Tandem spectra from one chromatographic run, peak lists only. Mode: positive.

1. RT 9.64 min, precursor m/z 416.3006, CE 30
mz,intensity
50.038,38
88.112,100
88.969,35
193.154,35
248.055,36

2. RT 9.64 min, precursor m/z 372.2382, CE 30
mz,intensity
50.782,33
51.467,28
59.470,27
88.112,100
102.578,33
132.760,28
208.401,30

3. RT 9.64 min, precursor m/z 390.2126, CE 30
mz,intensity
56.023,11
79.006,10
88.112,25
149.023,100
167.035,16
169.086,16
222.816,9

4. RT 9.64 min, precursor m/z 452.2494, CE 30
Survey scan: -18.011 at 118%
mz,intensity
50.033,67
89.060,66
133.086,100
185.074,58
239.149,69

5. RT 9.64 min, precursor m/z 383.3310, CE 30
mz,intensity
70.540,23
102.128,24
124.228,26
164.584,23
257.357,25
288.454,26
342.654,23
383.329,100

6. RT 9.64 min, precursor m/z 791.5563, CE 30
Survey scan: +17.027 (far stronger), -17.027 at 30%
mz,intensity
105.695,15
154.323,21
170.548,19
184.073,100
237.696,18
575.497,21

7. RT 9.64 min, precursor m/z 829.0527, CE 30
mz,intensity
88.112,5
95.086,3
121.102,2
146.982,67
184.074,6
339.290,6
487.225,4
623.504,11
624.504,3
645.346,4
645.485,100
646.487,39
769.479,25
770.484,13

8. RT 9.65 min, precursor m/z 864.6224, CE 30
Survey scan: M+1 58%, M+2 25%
mz,intensity
162.877,2
184.073,100
322.304,2
502.652,2
714.748,2
762.516,3
766.794,3
806.578,7

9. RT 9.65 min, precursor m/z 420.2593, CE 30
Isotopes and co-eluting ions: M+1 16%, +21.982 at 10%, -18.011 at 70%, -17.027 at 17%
mz,intensity
55.998,77
56.003,75
97.066,100
101.059,90
118.152,81
204.025,81

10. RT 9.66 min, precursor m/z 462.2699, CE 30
mz,intensity
58.281,64
61.113,58
74.927,62
88.112,100
90.710,77
137.095,81
145.554,58
151.643,70
388.644,67

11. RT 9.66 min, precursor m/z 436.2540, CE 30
mz,intensity
71.086,12
140.111,11
149.023,100
167.035,17

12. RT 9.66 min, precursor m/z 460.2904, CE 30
mz,intensity
88.112,67
119.086,100
159.065,62
383.314,62

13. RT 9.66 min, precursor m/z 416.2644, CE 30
mz,intensity
65.023,52
74.096,51
88.112,100
142.034,45
210.878,48

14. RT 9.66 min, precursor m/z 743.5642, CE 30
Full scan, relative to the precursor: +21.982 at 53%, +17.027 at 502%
mz,intensity
86.096,3
184.073,100
571.550,5

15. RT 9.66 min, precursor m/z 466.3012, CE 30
mz,intensity
50.661,86
72.006,78
183.633,100
223.621,83
299.818,80

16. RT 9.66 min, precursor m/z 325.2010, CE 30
mz,intensity
71.039,92
100.092,100
157.820,74

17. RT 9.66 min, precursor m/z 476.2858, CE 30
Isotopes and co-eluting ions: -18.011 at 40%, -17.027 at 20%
mz,intensity
59.060,94
88.112,100
225.064,71
247.996,68
267.186,74
369.931,73

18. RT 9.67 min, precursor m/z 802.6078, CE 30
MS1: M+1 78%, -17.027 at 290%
mz,intensity
130.939,5
160.837,6
184.073,100
239.128,5
744.557,9

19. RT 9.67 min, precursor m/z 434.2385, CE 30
mz,intensity
88.112,100
89.937,63
97.064,70
123.907,70
204.997,66

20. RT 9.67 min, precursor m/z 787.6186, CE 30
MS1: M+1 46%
mz,intensity
83.085,3
95.085,5
102.954,3
109.101,4
135.117,3
184.074,10
198.975,5
225.222,3
272.297,4
299.259,5
346.333,7
570.547,100
571.554,8
652.927,3

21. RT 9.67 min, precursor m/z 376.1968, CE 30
mz,intensity
61.952,61
88.112,100
97.065,72
99.044,87

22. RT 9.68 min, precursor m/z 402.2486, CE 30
mz,intensity
64.960,31
88.112,100
102.128,44
102.886,31

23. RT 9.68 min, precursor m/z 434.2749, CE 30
mz,intensity
88.112,100
97.065,48
114.939,38
136.818,35
154.056,38
231.270,39
264.010,32
273.907,42

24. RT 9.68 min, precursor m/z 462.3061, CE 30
mz,intensity
88.112,100
97.065,57
102.128,57
250.735,50
250.775,46
448.187,47

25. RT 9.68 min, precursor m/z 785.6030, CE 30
mz,intensity
86.097,5
125.000,3
184.052,3
184.073,100
185.077,34
186.077,19
187.081,2
570.547,24
570.650,2

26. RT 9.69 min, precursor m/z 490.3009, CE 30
mz,intensity
86.973,41
88.112,100
101.922,40
112.063,37
123.081,53

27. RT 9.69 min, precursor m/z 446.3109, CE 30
mz,intensity
59.060,44
88.112,100
110.946,45
183.895,39
220.001,46
430.117,42

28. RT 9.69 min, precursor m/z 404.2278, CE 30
mz,intensity
80.923,48
88.112,100
92.983,46
103.058,42
149.181,42
178.183,38
308.107,38
329.256,44
378.010,43

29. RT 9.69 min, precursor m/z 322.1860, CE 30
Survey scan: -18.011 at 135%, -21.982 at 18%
mz,intensity
63.050,89
121.536,93
163.781,100

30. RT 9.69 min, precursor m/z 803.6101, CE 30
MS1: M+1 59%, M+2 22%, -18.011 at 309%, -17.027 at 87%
mz,intensity
86.096,23
146.982,90
184.073,83
599.507,26
621.485,100
745.473,34

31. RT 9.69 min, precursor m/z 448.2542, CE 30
mz,intensity
88.112,100
99.044,30
193.124,27
207.906,22

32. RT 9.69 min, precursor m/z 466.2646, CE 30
mz,intensity
50.914,86
88.112,100
141.091,91
197.857,81
382.348,83

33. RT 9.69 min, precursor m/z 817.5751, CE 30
mz,intensity
86.097,22
146.982,88
147.984,9
184.074,30
601.522,30
612.511,25
633.485,28
634.487,100
757.481,8
758.482,37

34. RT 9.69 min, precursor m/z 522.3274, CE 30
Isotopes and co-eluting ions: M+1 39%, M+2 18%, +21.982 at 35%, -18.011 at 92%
mz,intensity
67.188,60
85.435,62
88.112,100
109.393,57
114.119,58
304.552,72

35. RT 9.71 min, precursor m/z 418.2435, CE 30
mz,intensity
59.060,64
67.086,49
74.096,60
88.112,100
102.128,57
221.813,50

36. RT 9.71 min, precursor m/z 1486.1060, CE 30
mz,intensity
184.073,100
333.367,4
570.550,13
571.550,14
572.555,10
744.562,8
901.137,4
1301.857,5

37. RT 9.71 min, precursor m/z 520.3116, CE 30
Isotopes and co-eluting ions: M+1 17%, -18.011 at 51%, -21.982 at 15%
mz,intensity
59.061,92
99.044,100
211.899,63
215.753,69
400.139,74
499.153,70

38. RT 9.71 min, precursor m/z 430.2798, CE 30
mz,intensity
88.112,100
92.427,31
138.057,30

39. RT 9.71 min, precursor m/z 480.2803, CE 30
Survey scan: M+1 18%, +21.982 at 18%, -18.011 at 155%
mz,intensity
88.112,100
121.138,81
216.242,100
357.035,99
394.716,89

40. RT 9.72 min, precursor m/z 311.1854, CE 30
mz,intensity
91.939,71
109.101,100

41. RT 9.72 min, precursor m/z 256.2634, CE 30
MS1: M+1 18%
mz,intensity
74.895,15
84.042,14
88.056,17
103.948,16
116.058,15
215.918,15
256.264,100

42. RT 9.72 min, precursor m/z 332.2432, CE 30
mz,intensity
88.112,100
164.993,81
169.085,99
256.891,80

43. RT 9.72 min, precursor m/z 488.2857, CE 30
mz,intensity
88.112,100
105.535,50
246.112,50
315.564,50
425.509,44

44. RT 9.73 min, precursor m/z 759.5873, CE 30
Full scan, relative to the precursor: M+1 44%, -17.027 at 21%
mz,intensity
81.070,3
95.085,5
109.101,3
121.101,2
123.117,2
184.073,6
225.221,5
272.296,4
346.333,4
570.547,100
571.550,7

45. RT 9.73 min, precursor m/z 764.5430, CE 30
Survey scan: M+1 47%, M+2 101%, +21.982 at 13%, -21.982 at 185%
mz,intensity
81.070,3
95.085,2
176.993,2
184.074,5
194.979,3
195.003,100
570.548,16
592.532,6
623.503,3
764.546,6

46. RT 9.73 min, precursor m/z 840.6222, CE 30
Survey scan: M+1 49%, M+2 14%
mz,intensity
95.085,4
184.073,100
272.889,3
782.570,7

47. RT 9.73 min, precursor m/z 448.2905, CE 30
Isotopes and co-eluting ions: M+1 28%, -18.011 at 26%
mz,intensity
87.664,13
88.112,100
88.689,13
137.411,17
152.341,15
160.227,14
278.583,14

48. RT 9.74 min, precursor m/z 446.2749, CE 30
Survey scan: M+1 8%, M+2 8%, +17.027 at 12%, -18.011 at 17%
mz,intensity
51.787,32
51.944,32
55.433,34
80.522,32
88.112,100
101.017,33
107.625,28
131.528,31
160.414,35
174.510,35
181.541,35
227.460,38

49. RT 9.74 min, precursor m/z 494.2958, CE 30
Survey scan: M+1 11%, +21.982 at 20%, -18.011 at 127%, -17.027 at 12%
mz,intensity
59.060,100
152.057,83
160.844,74
243.212,88
384.210,99
491.309,84

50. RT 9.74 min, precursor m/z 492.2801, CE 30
mz,intensity
59.060,78
62.960,52
88.112,50
92.055,62
102.128,100
239.936,50
271.827,45
298.697,56

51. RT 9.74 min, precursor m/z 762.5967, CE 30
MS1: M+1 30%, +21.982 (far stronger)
mz,intensity
184.075,100
190.204,78
195.003,81
206.185,91
434.969,70
533.097,61

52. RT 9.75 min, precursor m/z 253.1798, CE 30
mz,intensity
62.939,93
97.952,92
111.959,80
118.045,86
222.028,100

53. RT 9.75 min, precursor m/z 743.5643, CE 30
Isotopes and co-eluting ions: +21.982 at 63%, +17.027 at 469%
mz,intensity
86.096,3
184.073,100
571.549,2

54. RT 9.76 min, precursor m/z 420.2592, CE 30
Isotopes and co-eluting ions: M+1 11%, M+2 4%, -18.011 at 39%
mz,intensity
60.093,75
113.060,100
191.860,66
196.839,76

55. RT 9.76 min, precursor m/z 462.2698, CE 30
mz,intensity
53.910,38
70.068,36
88.112,100
102.127,70
436.040,43

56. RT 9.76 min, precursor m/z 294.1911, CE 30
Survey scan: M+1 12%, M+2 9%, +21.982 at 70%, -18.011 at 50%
mz,intensity
59.896,96
64.171,99
65.090,95
104.471,91
211.781,100

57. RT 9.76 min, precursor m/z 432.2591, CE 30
mz,intensity
53.057,28
57.955,26
59.060,30
88.112,100
102.128,31
171.912,27
370.164,29
421.917,26

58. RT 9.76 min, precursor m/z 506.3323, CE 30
mz,intensity
58.957,38
59.060,34
88.112,100
442.694,32
478.222,40
490.055,33

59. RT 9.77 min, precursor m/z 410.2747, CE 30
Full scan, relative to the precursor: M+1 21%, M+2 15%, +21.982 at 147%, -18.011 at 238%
mz,intensity
64.788,80
66.699,69
71.539,100
88.112,96
91.257,75
98.807,67
112.970,84
145.471,79
209.606,87
288.956,73

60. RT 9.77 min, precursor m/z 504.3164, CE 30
mz,intensity
59.060,39
88.112,100
99.044,62

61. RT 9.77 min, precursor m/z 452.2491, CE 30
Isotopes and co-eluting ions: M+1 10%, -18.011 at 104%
mz,intensity
113.060,100
133.086,92
309.455,91
312.132,94

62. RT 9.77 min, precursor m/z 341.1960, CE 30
mz,intensity
53.016,100
80.024,92
162.864,87

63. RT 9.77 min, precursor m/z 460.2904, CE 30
mz,intensity
59.060,56
75.007,39
88.112,100
119.085,87
159.065,99
196.022,38
196.110,39
324.293,40
338.144,43
383.318,36

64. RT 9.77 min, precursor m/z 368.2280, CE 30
mz,intensity
57.508,70
88.112,100
99.293,68
166.766,90

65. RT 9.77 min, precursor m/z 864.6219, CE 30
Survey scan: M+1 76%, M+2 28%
mz,intensity
176.928,17
184.074,100
284.163,17
292.128,19
315.078,16
706.740,19
725.351,20

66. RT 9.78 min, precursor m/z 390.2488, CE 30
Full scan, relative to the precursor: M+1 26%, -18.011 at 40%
mz,intensity
71.086,8
88.112,12
149.023,100
167.034,14

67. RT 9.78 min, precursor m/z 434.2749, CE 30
mz,intensity
56.148,31
72.015,34
87.823,40
88.112,100

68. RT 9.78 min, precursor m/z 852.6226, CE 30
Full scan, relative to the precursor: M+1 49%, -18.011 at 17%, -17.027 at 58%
mz,intensity
184.073,100
308.869,9
365.941,10
397.483,9
464.387,9
649.170,9

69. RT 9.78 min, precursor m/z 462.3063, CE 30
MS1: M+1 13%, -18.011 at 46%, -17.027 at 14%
mz,intensity
65.011,32
88.112,100
90.088,30
102.128,52
165.181,29

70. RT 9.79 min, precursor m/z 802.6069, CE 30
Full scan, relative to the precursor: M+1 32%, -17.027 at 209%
mz,intensity
86.518,12
103.914,11
167.315,11
176.175,11
184.073,100
377.557,12

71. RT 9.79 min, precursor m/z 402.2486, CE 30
mz,intensity
88.112,100
102.128,43
105.881,41
123.080,58
139.895,41
274.001,44
292.176,49

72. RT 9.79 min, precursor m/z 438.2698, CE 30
mz,intensity
62.947,48
98.855,50
123.080,57
133.086,72
225.114,49
239.148,100
298.037,47
309.207,55

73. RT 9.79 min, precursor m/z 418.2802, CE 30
mz,intensity
50.902,29
59.060,52
65.054,33
69.057,37
88.112,100
108.052,32
148.999,31
157.086,43

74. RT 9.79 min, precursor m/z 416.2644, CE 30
mz,intensity
72.688,34
88.112,100
143.625,40
170.584,38
191.698,41

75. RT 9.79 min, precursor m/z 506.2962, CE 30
mz,intensity
88.112,100
97.065,35
113.060,30
378.969,27

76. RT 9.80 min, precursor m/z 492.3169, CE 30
mz,intensity
59.060,70
88.112,50
97.066,36
102.128,100

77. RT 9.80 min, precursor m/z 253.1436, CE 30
mz,intensity
65.287,100
66.288,80
99.258,85
102.311,78

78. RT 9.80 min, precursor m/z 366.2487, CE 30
mz,intensity
101.942,100
191.923,92
201.996,89
220.816,89

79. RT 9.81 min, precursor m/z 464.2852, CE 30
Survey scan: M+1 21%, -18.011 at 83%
mz,intensity
74.097,100
98.137,50
166.074,52
416.445,54

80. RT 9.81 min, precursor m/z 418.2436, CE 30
mz,intensity
59.060,36
88.112,100
162.017,36
393.930,32

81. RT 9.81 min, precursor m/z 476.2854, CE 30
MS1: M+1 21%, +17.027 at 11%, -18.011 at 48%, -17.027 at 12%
mz,intensity
59.060,55
61.059,46
88.112,100
187.019,45
221.116,52

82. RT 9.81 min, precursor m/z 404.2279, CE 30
mz,intensity
74.101,35
87.900,36
88.112,100
104.920,29
160.880,36
171.972,34
172.843,34
256.753,32
373.922,37

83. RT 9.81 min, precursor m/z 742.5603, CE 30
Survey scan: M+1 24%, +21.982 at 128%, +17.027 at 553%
mz,intensity
83.050,30
146.980,36
184.073,40
383.042,37
395.191,27
558.023,28
570.551,100

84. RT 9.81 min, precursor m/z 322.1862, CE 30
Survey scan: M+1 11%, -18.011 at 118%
mz,intensity
106.014,90
145.848,87
185.032,84
198.097,100
244.185,93

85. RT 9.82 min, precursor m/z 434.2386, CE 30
mz,intensity
74.096,71
88.112,100
191.099,30
210.092,34
254.023,36

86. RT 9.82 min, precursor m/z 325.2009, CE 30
mz,intensity
65.040,85
75.104,87
90.977,100
117.984,77

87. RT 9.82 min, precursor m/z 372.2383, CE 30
mz,intensity
88.112,100
109.881,21
113.796,23
122.514,22
129.054,21
219.674,25
293.447,21

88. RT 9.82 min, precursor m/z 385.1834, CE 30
mz,intensity
88.112,66
97.065,100
109.065,99
109.101,50
123.081,54
159.055,41
186.803,43

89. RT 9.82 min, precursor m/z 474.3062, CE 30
mz,intensity
56.881,34
62.525,38
88.112,100
121.243,36
239.544,30
409.090,33

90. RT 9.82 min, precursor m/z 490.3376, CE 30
mz,intensity
59.060,51
70.944,36
88.112,100
97.065,37
356.682,34

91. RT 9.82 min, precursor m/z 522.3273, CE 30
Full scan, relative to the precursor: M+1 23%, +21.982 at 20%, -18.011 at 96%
mz,intensity
59.060,67
88.112,100
102.128,55
132.056,56
462.236,54

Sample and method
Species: Caenorhabditis elegans
MS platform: Thermo Orbitrap ID-X Tribrid
Study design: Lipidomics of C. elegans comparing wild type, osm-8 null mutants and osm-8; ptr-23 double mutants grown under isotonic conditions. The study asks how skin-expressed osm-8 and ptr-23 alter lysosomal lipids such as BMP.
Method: positive mode lipidomics, C18
Genotype: osm-8(dr170) mutant
Material: whole worms (day 1 adults)
Medium: NGM plates with OP50, 51 mM NaCl
Time: day 1 adult
Dataset: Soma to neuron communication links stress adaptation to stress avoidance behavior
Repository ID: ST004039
